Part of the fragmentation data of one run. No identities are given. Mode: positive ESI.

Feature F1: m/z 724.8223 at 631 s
+++ (30-70%): m/z 722.1263, 721.7968, 681.4268, 680.4589, 584.3764, 505.3182, 504.3229, 497.8190, 497.3127, 496.3186, 468.2885, 467.3018, 447.2830, 439.2721, 438.2756, 410.2422, 389.2419, 381.2253, 175.1300, 117.0892
++++ (above 70% of base peak): m/z 721.4686, 721.1286

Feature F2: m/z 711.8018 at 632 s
+ (below 10%): m/z 663.7709, 663.4363, 663.1041, 621.4052, 563.3617, 533.8401, 533.3377, 504.3170, 475.7975, 475.2999, 467.8041, 467.2982, 447.2842, 446.7773, 446.2755, 417.2520, 409.2586, 395.2404, 388.2366, 380.2394, 186.1208
++++ (above 70% of base peak): m/z 711.8029

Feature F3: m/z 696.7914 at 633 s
+ (below 10%): m/z 693.4460, 649.0993, 648.7626, 648.4278, 648.0930, 621.4011, 563.3654, 511.8351, 511.3307, 505.3216, 496.8247, 482.8079, 482.3032, 477.2937, 467.2988, 453.7858, 453.2805, 424.2622, 419.2527, 389.2399, 380.2346
++++ (above 70% of base peak): m/z 696.7912

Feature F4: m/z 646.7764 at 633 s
+++ (30-70%): m/z 643.4171, 621.4074, 563.3683, 505.3264, 496.3209, 467.7985, 467.2990, 438.7809, 438.2788, 409.2578, 389.2461, 380.2383, 371.2363, 342.2149, 331.2027, 313.1928, 215.1398, 175.1306
++++ (above 70% of base peak): m/z 447.2847

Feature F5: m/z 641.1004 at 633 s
+++ (30-70%): m/z 563.3641, 525.3405, 505.3255, 496.8216, 467.7972, 438.7798, 410.2582, 409.7607, 390.2418, 351.2173, 342.2090, 313.1925, 233.1699, 186.1227, 117.0875
++++ (above 70% of base peak): m/z 496.3170, 467.2957, 447.2829, 438.2819, 409.2597, 389.2426, 380.2394

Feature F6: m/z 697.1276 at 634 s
+ (below 10%): m/z 679.4460, 649.0933, 648.7611, 648.4285, 648.0939, 621.4111, 540.3519, 525.3436, 511.3319, 482.3077, 453.2866, 438.2758, 419.2524, 409.7600, 409.2562, 389.2435, 380.2385, 366.2270, 186.1231, 117.0906, 99.0794
++++ (above 70% of base peak): m/z 697.1275

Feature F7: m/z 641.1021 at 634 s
++ (10-30%): m/z 554.8614, 467.8005, 448.2873, 371.2322, 186.1214, 175.1291
+++ (30-70%): m/z 563.3657, 554.3605, 505.3250, 467.2994, 438.7834, 409.7612, 409.2584, 389.2433, 380.7397, 380.2379, 331.2053, 313.1940, 117.0887
++++ (above 70% of base peak): m/z 496.3185, 447.2868, 438.2771

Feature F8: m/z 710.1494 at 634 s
+++ (30-70%): m/z 707.1300, 706.4607, 695.4490, 679.4523, 621.4125, 533.3339, 496.3255, 467.8037, 467.2930, 447.2863, 446.2781, 438.2801, 417.2594, 409.2606, 405.2410, 389.2427, 380.2365, 175.1321, 117.0900
++++ (above 70% of base peak): m/z 706.7936, 663.1062, 662.7689

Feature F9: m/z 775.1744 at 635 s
+ (below 10%): m/z 773.5054, 727.1479, 726.8022, 726.4724, 726.1340, 712.1353, 711.4683, 697.4586, 697.1117, 621.4109, 599.3790, 585.3795, 549.3432, 541.3391, 505.3232, 489.3033, 475.7949, 438.2693, 144.0751, 133.0829, 117.0891
++++ (above 70% of base peak): m/z 775.1736

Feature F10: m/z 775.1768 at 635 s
+ (below 10%): m/z 745.8276, 738.4904, 737.4766, 727.1501, 726.8092, 726.4772, 726.1437, 711.4682, 697.4630, 696.7986, 682.1331, 600.8782, 548.8412, 518.3286, 496.8224, 475.3000, 438.2780, 409.7631, 351.2160, 266.1787, 186.1206
++++ (above 70% of base peak): m/z 775.1761

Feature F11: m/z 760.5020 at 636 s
+ (below 10%): m/z 740.8159, 715.2306, 713.1343, 712.4690, 712.1365, 711.7987, 711.4659, 697.4744, 696.7994, 648.7606, 648.4404, 648.0922, 490.3003, 453.2924, 446.2803, 410.2511, 409.2585, 395.2435, 388.2379, 380.2387, 175.1316
++++ (above 70% of base peak): m/z 760.5012

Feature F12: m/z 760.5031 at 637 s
+ (below 10%): m/z 726.4621, 723.4747, 713.7951, 712.4727, 712.1406, 711.8046, 711.4713, 682.1274, 642.4301, 490.3055, 482.3134, 468.2889, 446.2799, 424.2657, 409.2611, 381.7352, 374.2361, 373.2305, 366.7316, 366.2365, 115.0741
++++ (above 70% of base peak): m/z 760.5032

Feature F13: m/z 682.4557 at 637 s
+ (below 10%): m/z 679.4370, 678.0263, 667.4324, 621.4133, 564.3651, 563.3622, 549.3522, 505.3230, 496.3273, 489.3080, 467.8034, 460.8002, 459.7869, 448.2906, 438.2803, 433.2676, 431.2710, 389.2504, 380.2415, 373.2387, 233.1729
++++ (above 70% of base peak): m/z 682.4558

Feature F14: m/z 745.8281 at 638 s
+ (below 10%): m/z 726.8239, 726.4828, 726.1442, 704.2051, 698.1263, 697.8001, 697.4648, 697.1289, 696.7939, 570.3537, 526.3356, 468.2970, 453.7927, 453.2857, 438.7807, 438.2737, 419.2591, 395.7443, 395.2500, 137.1064, 99.0805
++++ (above 70% of base peak): m/z 745.8267

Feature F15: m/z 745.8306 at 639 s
+ (below 10%): m/z 726.4706, 698.1339, 697.7935, 697.4682, 697.1315, 696.7988, 661.4319, 621.4028, 525.3331, 497.3217, 475.3049, 468.7846, 438.2868, 410.2566, 409.2632, 402.2505, 395.2466, 389.2455, 373.2284, 344.2058, 117.0907
++++ (above 70% of base peak): m/z 745.8314

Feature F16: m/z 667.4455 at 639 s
+ (below 10%): m/z 663.7847, 648.7626, 648.4380, 648.0982, 622.3995, 621.4077, 554.8708, 496.8366, 496.3213, 467.3082, 466.2836, 448.2914, 447.2958, 438.2811, 389.2443, 371.2364, 294.9380, 233.1716, 175.1330, 158.9661, 137.1044
++++ (above 70% of base peak): m/z 667.4453

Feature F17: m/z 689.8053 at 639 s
+++ (30-70%): m/z 687.7794, 667.7783, 648.4321, 576.3688, 569.8688, 563.3672, 525.3340, 511.8301, 511.3273, 482.3075, 453.7929, 453.2893, 438.2834, 433.2689, 424.2664, 419.2566, 395.2445, 389.2454, 361.2166, 117.0902
++++ (above 70% of base peak): m/z 667.4460, 648.0997

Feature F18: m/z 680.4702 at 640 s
+++ (30-70%): m/z 677.4500, 621.4178, 607.4028, 525.3460, 467.3052, 460.7989, 447.2893, 434.2689, 409.2659, 376.2340, 375.2292, 373.2278
++++ (above 70% of base peak): m/z 496.8301, 491.3136, 489.3210, 438.2836, 433.2697, 431.2712, 402.2566, 380.2340, 313.1951, 117.0905

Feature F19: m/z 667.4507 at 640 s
+ (below 10%): m/z 663.7879, 648.7675, 648.1084, 563.3818, 503.3198, 496.3241, 467.3029, 447.2893, 438.2810, 409.2647, 389.2497, 380.2436, 342.7180, 342.2130, 313.1994, 233.1763, 215.1462, 186.1194, 175.1315, 158.9625, 117.0914
++++ (above 70% of base peak): m/z 667.4510

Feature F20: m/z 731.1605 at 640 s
+ (below 10%): m/z 728.1433, 727.4777, 715.2408, 711.8062, 711.4763, 693.4452, 683.4572, 683.1301, 682.7926, 682.4574, 682.1285, 563.3683, 505.3300, 467.3055, 460.3098, 446.2937, 438.2903, 158.9652, 157.1025, 117.0889, 115.0743
++++ (above 70% of base peak): m/z 731.1583

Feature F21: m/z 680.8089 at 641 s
+++ (30-70%): m/z 677.7877, 666.4433, 563.3709, 505.3358, 491.3180, 489.3161, 467.8113, 447.2890, 409.2664, 375.2336, 344.2127, 115.0743
++++ (above 70% of base peak): m/z 678.4458, 665.4412, 621.4111, 607.4044, 460.2984, 438.2833, 433.2766, 431.2778, 402.2550, 389.2465

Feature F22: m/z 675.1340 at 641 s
+++ (30-70%): m/z 547.3587, 525.3548, 505.3308, 496.3274, 489.8223, 467.3076, 460.8045, 438.2849, 409.7737, 409.2623, 402.7577, 402.2573, 389.2472, 375.2339, 255.1558, 175.1349, 117.0891
++++ (above 70% of base peak): m/z 518.3428, 489.3207, 460.2957, 447.2836, 373.2356

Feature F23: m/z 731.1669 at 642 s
+ (below 10%): m/z 710.4851, 695.4500, 683.4705, 683.1330, 682.8028, 682.4695, 682.1348, 667.4528, 563.3828, 533.3543, 504.3322, 475.3085, 463.2931, 453.2957, 446.7897, 446.2890, 438.2885, 389.2526, 388.2404, 359.2277, 351.2362
++++ (above 70% of base peak): m/z 731.1671

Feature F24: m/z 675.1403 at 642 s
+++ (30-70%): m/z 547.8740, 518.3434, 489.8302, 489.3288, 467.3105, 460.8030, 460.3052, 447.2968, 438.7972, 433.2829, 431.7885, 431.2799, 402.7668, 402.2638, 375.2405, 373.2401, 351.2290, 161.1223
++++ (above 70% of base peak): m/z 438.2871, 389.2523, 380.2444, 117.0907

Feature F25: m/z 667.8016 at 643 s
+ (below 10%): m/z 648.1143, 621.4283, 564.3885, 563.3851, 554.3758, 506.3450, 505.3446, 496.3425, 467.3157, 447.3043, 438.7950, 438.2951, 409.2761, 389.2581, 380.2552, 351.2373, 342.2266, 331.2164, 313.2104, 175.1366, 117.0938
++++ (above 70% of base peak): m/z 667.8021

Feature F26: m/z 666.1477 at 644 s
++ (10-30%): m/z 663.4632, 496.8381, 467.8210, 380.7574, 117.0925, 108.0889
+++ (30-70%): m/z 621.4334, 563.3858, 525.3619, 505.3422, 496.3353, 467.3199, 438.8004, 409.7734, 409.2758, 389.2580, 380.2557, 371.2457, 331.2164, 313.2059
++++ (above 70% of base peak): m/z 447.3034, 438.2946

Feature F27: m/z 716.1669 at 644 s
+ (below 10%): m/z 709.4948, 697.4890, 697.1634, 686.8044, 682.9666, 682.4808, 679.4783, 670.9741, 669.1293, 668.4731, 539.3672, 453.3004, 439.2917, 433.2873, 424.2799, 389.2556, 361.2237, 157.1047
++ (10-30%): m/z 668.1367, 667.7971, 667.4650
++++ (above 70% of base peak): m/z 716.1661

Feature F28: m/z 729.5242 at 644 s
++ (10-30%): m/z 726.1706, 679.4691, 593.3948, 521.3416, 511.3490, 505.3469, 504.3351, 496.3392, 467.3216, 446.2956, 438.2934, 409.2726, 388.2480, 359.2293, 351.2245, 165.1046
+++ (30-70%): m/z 726.4951, 683.1480, 175.1383
++++ (above 70% of base peak): m/z 682.8130, 682.4753, 682.1406

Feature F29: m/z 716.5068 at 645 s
+ (below 10%): m/z 679.4726, 669.4865, 668.8097, 668.4797, 667.8065, 667.4700, 554.3909, 540.3696, 525.3608, 511.8598, 511.3534, 496.3418, 482.3240, 453.8079, 453.3038, 438.8001, 438.2975, 424.2801, 389.2621, 108.0894
++ (10-30%): m/z 668.1422
++++ (above 70% of base peak): m/z 716.5076

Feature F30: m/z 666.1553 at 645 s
++ (10-30%): m/z 622.4367, 448.3074, 371.2558, 313.2076
+++ (30-70%): m/z 621.4350, 563.3898, 525.3659, 505.3481, 496.8436, 496.3478, 467.8274, 438.8033, 438.3015, 409.7775, 409.2812, 380.7583, 380.2572, 351.2380, 117.0947
++++ (above 70% of base peak): m/z 467.3207, 447.3051, 389.2620

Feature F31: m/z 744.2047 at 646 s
+++ (30-70%): m/z 741.2465, 737.5236, 697.1525, 679.4768, 668.1405, 667.8130, 621.4315, 526.3475, 525.3604, 497.3367, 467.3132, 447.3047, 409.2853, 248.8320, 197.1168, 186.1310, 117.0961
++++ (above 70% of base peak): m/z 741.1851, 741.0048, 740.8516, 740.5112, 468.3118

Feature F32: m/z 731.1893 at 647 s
+ (below 10%): m/z 695.4818, 683.1608, 682.8178, 682.4835, 681.9687, 679.4821, 651.4464, 637.4286, 504.3420, 475.3203, 447.3081, 446.3037, 438.2981, 409.2820, 395.2591, 380.2581, 375.2445, 330.2151, 313.2072, 175.1394, 117.0953
++++ (above 70% of base peak): m/z 731.1887

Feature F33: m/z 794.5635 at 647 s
+ (below 10%): m/z 747.1864, 746.8697, 746.5169, 745.8690, 745.5156, 730.8484, 716.8557, 716.5170, 682.4852, 682.1779, 667.8060, 667.6760, 667.4725, 497.3397, 460.8191, 459.3037, 417.2763, 409.2807, 373.2561, 158.9693
++ (10-30%): m/z 746.1995
++++ (above 70% of base peak): m/z 794.5641

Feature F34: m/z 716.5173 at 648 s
+ (below 10%): m/z 679.4832, 668.4859, 668.1489, 667.8162, 667.4815, 540.3825, 525.3714, 511.3552, 505.3538, 482.3343, 467.8310, 467.3281, 453.8129, 453.3149, 447.3130, 438.3045, 424.2884, 419.2786, 395.2645, 380.2643, 117.0953
++++ (above 70% of base peak): m/z 716.5174

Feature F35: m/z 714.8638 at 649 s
++ (10-30%): m/z 711.8456, 679.4849, 668.8201, 593.4119, 540.3811, 511.3568, 467.3262, 453.3085, 447.3132, 438.3035, 424.7933, 424.2905, 419.2770, 409.2845, 395.2682, 389.2674, 366.2433, 313.2093
+++ (30-70%): m/z 668.4775, 668.1496
++++ (above 70% of base peak): m/z 667.8138, 667.4821

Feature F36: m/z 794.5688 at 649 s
+ (below 10%): m/z 792.7724, 792.3069, 746.5480, 746.1945, 745.8561, 745.5242, 731.5032, 731.1955, 730.8506, 717.2032, 716.5157, 682.4869, 668.1410, 595.3989, 548.3763, 482.3177, 479.2968, 468.3187, 454.2970, 432.2855, 375.2448
++++ (above 70% of base peak): m/z 794.5674

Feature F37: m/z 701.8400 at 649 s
+ (below 10%): m/z 698.5117, 691.2678, 682.8292, 682.4850, 682.1622, 660.4618, 648.4848, 607.4247, 505.3526, 491.3482, 487.3361, 460.8174, 438.3040, 434.2988, 431.2919, 402.2755, 380.7559, 380.2658, 331.2245, 197.1242, 158.9714
++++ (above 70% of base peak): m/z 701.8411

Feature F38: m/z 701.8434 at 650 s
+ (below 10%): m/z 682.9888, 682.4808, 682.1573, 621.4366, 505.3583, 496.8744, 496.3410, 491.3380, 460.8167, 460.3173, 447.3121, 438.3058, 433.2978, 431.7997, 409.2881, 375.2504, 373.2540, 314.2197, 313.2161, 186.1316, 117.0973
++++ (above 70% of base peak): m/z 701.8425

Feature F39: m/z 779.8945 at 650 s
+ (below 10%): m/z 778.1775, 731.8615, 731.5258, 731.1928, 730.8593, 723.5238, 716.5272, 716.1736, 668.8138, 668.5155, 668.1524, 667.8098, 667.4832, 621.4448, 519.3521, 511.3577, 482.3318, 475.3228, 438.3063, 371.2600, 177.1287
++++ (above 70% of base peak): m/z 779.8937

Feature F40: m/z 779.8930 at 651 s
+ (below 10%): m/z 739.5143, 737.5311, 731.8674, 731.5283, 731.1886, 716.5140, 716.1864, 701.5069, 668.4875, 668.1599, 667.8044, 621.4398, 555.3964, 548.8705, 518.3591, 504.3468, 461.3091, 432.2813, 395.7727, 381.2606, 117.0969
++++ (above 70% of base peak): m/z 779.8943

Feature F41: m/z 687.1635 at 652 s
+ (below 10%): m/z 685.4792, 683.1564, 680.4840, 671.2356, 670.9765, 668.4841, 583.4061, 563.3951, 496.3513, 467.3233, 466.3294, 447.3162, 429.2972, 409.2848, 389.2688, 371.2601, 342.2264, 233.1806
++ (10-30%): m/z 668.1494, 667.8186, 667.4825
++++ (above 70% of base peak): m/z 687.1654

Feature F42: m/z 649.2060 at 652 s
+ (below 10%): m/z 645.6435, 604.4514, 546.8743, 540.3645, 460.7993, 460.3195, 452.2912, 447.7829, 409.7802, 389.2559, 383.2104, 377.2523, 366.2404, 359.2283, 344.2300, 337.2249, 332.2057, 331.2281, 323.2029, 157.1272
++ (10-30%): m/z 613.4288
++++ (above 70% of base peak): m/z 649.2055

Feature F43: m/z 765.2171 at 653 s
+ (below 10%): m/z 760.2730, 738.5504, 717.5208, 717.1793, 717.1039, 716.8472, 716.5162, 716.1812, 701.5095, 584.3948, 533.8606, 497.3364, 496.3519, 468.3216, 447.3138, 446.3019, 424.2847, 417.2829, 337.2318, 172.1174, 117.0939
++++ (above 70% of base peak): m/z 765.2164

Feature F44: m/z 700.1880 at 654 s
+++ (30-70%): m/z 696.4874, 607.4270, 518.3694, 517.3620, 505.3542, 447.3108, 438.3059, 389.2638, 331.2260
++++ (above 70% of base peak): m/z 697.2411, 696.9946, 696.7390, 621.4403, 491.3367, 460.8227, 460.3200, 438.8077, 433.2950, 431.8011, 431.2985, 409.2909, 117.0952

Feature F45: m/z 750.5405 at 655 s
+ (below 10%): m/z 737.5289, 708.2582, 708.0070, 702.8356, 702.5074, 702.1732, 701.5029, 686.8278, 679.4833, 533.3658, 511.3564, 504.8453, 504.3391, 446.8079, 438.3036, 431.2943, 417.2810, 388.7637, 388.2523, 186.1257
++ (10-30%): m/z 701.8378
++++ (above 70% of base peak): m/z 750.5400

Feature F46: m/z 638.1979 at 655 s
+ (below 10%): m/z 628.4575, 555.3954, 547.6268, 534.3473, 466.3287, 454.3061, 453.3085, 431.3156, 425.7763, 425.2760, 377.2401, 372.2679, 368.2537, 364.7462, 226.9645, 184.8937, 107.9695
++ (10-30%): m/z 433.2955, 231.0017, 163.0065
++++ (above 70% of base peak): m/z 638.1995

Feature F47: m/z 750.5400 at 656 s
+ (below 10%): m/z 707.7550, 702.8381, 702.5043, 702.1753, 701.8429, 701.5027, 696.4982, 687.4871, 686.8349, 621.4478, 593.4069, 591.9163, 563.3987, 562.8973, 504.8469, 504.3472, 482.3304, 467.8261, 447.3125, 438.3074, 117.0980
++++ (above 70% of base peak): m/z 750.5420

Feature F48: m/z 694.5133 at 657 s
+++ (30-70%): m/z 692.4787, 607.4311, 605.4262, 576.4206, 516.3634, 496.3437, 489.3419, 467.8304, 460.8247, 460.3213, 447.3134, 433.2958, 432.3029, 431.2986, 402.2752, 380.2601, 375.2477, 373.2555, 351.2346, 313.2056
++++ (above 70% of base peak): m/z 467.3278, 438.3025

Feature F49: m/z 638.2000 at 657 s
+ (below 10%): m/z 634.6979, 605.4077, 598.4055, 597.3555, 584.9288, 555.4052, 553.0511, 541.3555, 455.9809, 407.2525, 344.2297, 259.1669, 255.0675, 241.0573, 233.0839, 172.1174, 166.1007, 159.9794
++ (10-30%): m/z 438.3008, 434.3004, 322.2302
++++ (above 70% of base peak): m/z 638.1998

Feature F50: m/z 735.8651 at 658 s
+ (below 10%): m/z 734.0598, 716.5037, 709.5037, 688.1727, 687.8318, 687.1644, 684.9766, 563.3961, 554.3826, 540.3845, 511.3553, 482.8523, 482.3280, 432.5099, 419.2782, 409.2872, 294.9450, 275.1916, 157.1279
++ (10-30%): m/z 687.4962, 686.8291
++++ (above 70% of base peak): m/z 735.8650

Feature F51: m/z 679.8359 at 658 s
++ (10-30%): m/z 466.8151, 255.1668
+++ (30-70%): m/z 525.8777, 525.3714, 505.3553, 467.8297, 438.8065, 409.7876, 389.2664, 380.7633, 371.2564, 351.7416, 351.2393, 313.2147, 175.1403, 117.0970
++++ (above 70% of base peak): m/z 496.3514, 467.3282, 447.3151, 438.3058, 409.2831, 380.2654

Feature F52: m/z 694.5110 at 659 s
+++ (30-70%): m/z 692.7242, 692.4910, 674.9789, 612.4488, 576.4036, 546.3784, 525.3716, 518.8660, 491.3369, 489.3420, 447.3129, 438.3063, 409.2848, 306.2042, 157.1108
++++ (above 70% of base peak): m/z 433.2972, 431.8063, 431.2983, 402.2794, 375.2501, 373.2543, 117.0958

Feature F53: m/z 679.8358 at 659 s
++ (10-30%): m/z 622.4465, 487.3408, 380.7669, 255.1705
+++ (30-70%): m/z 583.4141, 526.3773, 525.3682, 468.3273, 467.8332, 438.8065, 409.7863, 381.2652, 351.2402, 313.2096, 186.1339
++++ (above 70% of base peak): m/z 496.3479, 467.3269, 447.3096, 438.3063, 409.2848, 389.2680, 380.2621

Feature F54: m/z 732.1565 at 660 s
+ (below 10%): m/z 709.5079, 540.3817, 525.8774, 511.8606, 511.3549, 482.8369, 482.3344, 467.3270, 447.3119, 424.2935, 419.2789, 395.7679, 395.2649, 175.1423, 158.9710
++ (10-30%): m/z 688.1658, 687.8258, 453.8126, 438.3028
+++ (30-70%): m/z 687.4980
++++ (above 70% of base peak): m/z 687.1634, 686.8290

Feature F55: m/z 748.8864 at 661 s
+++ (30-70%): m/z 745.1961, 702.5192, 702.1743, 695.4836, 649.9726, 621.4377, 554.8894, 504.8500, 475.8261, 475.3204, 467.3222, 463.3085, 447.3100, 446.7984, 446.3009, 431.3008, 409.2839, 388.2601, 359.2364, 347.2230
++++ (above 70% of base peak): m/z 701.8403, 701.5040

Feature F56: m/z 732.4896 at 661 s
+ (below 10%): m/z 688.4907, 686.4915, 482.3346, 467.8293, 467.3352, 453.3127, 438.3007, 424.2876, 409.2849, 389.2681, 366.7469, 117.0958
++ (10-30%): m/z 730.5297, 688.1628, 511.8556, 447.3121, 395.2755, 175.1431
+++ (30-70%): m/z 687.8276, 687.5001
++++ (above 70% of base peak): m/z 687.1619, 686.8272

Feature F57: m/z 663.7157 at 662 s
++ (10-30%): m/z 661.4554, 649.4395, 649.1783, 640.4540, 618.4246, 616.8683, 582.4106, 540.3818, 533.8777, 520.3452, 496.8407, 468.3102, 447.3105, 446.2967, 424.2882, 417.2557, 388.2554, 384.2606, 380.7691, 294.0607, 158.9710
++++ (above 70% of base peak): m/z 663.7186

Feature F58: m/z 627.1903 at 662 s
++ (10-30%): m/z 625.4114, 605.9362, 589.3977, 538.8778, 533.0971, 496.8496, 495.8262, 492.6577, 489.8421, 458.8326, 455.8015, 447.3022, 386.2701, 364.2560, 358.2332, 337.2125, 289.1756, 221.0136, 153.0209, 87.0746
+++ (30-70%): m/z 624.4005
++++ (above 70% of base peak): m/z 627.1902

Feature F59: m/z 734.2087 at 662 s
+ (below 10%): m/z 731.1750, 540.3727, 460.3137, 438.8061, 402.2736, 366.7488, 362.2408, 351.2413
++ (10-30%): m/z 688.1671, 563.3913, 554.3932, 511.8571, 496.3445, 467.3293, 453.3127, 424.2884, 419.2746, 395.2716
+++ (30-70%): m/z 687.8366
++++ (above 70% of base peak): m/z 687.4990, 687.1650, 686.8279

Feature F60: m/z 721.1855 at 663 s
+ (below 10%): m/z 718.9764, 718.7552, 718.0040, 716.3798, 716.2642, 702.1799, 701.8391, 701.5023, 685.7382, 679.4968, 612.4353, 547.3721, 491.3452, 489.3316, 468.3394, 438.8200, 437.2971, 409.7827, 409.2858, 402.2765, 389.2614
++++ (above 70% of base peak): m/z 721.1868

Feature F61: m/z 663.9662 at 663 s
+ (below 10%): m/z 657.4543, 649.1871, 584.9024, 553.0496, 524.3705, 518.0529, 440.6709, 405.2599, 287.8552
++ (10-30%): m/z 660.4503, 660.3630, 576.9062, 563.8972, 511.8609, 461.3185, 281.2090, 255.0750, 158.9694, 90.9841
++++ (above 70% of base peak): m/z 663.9644

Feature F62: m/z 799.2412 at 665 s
+ (below 10%): m/z 783.5435, 780.2184, 761.2864, 751.2277, 750.8698, 750.5406, 750.2014, 735.8582, 735.5231, 721.1921, 687.4969, 606.4187, 548.3658, 519.5029, 497.8524, 467.3381, 438.3068, 244.1846, 87.0655
++ (10-30%): m/z 687.1666, 686.8234
++++ (above 70% of base peak): m/z 799.2383

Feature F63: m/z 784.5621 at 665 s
+ (below 10%): m/z 782.8777, 782.5653, 777.2875, 764.8712, 740.2933, 720.8472, 693.0876, 687.1571, 686.8376, 674.7100, 511.3609, 474.3046, 439.8322, 291.8665, 175.1508, 115.0808
++ (10-30%): m/z 736.8612, 736.5396, 735.5283
+++ (30-70%): m/z 736.1948, 735.8598
++++ (above 70% of base peak): m/z 784.5665

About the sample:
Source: Mus musculus
MS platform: maXis
Treatment: GOS in drinking water
Treatment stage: Treatment
Method: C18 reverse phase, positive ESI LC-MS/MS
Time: day of treatment: d3
Material: feces
Accession: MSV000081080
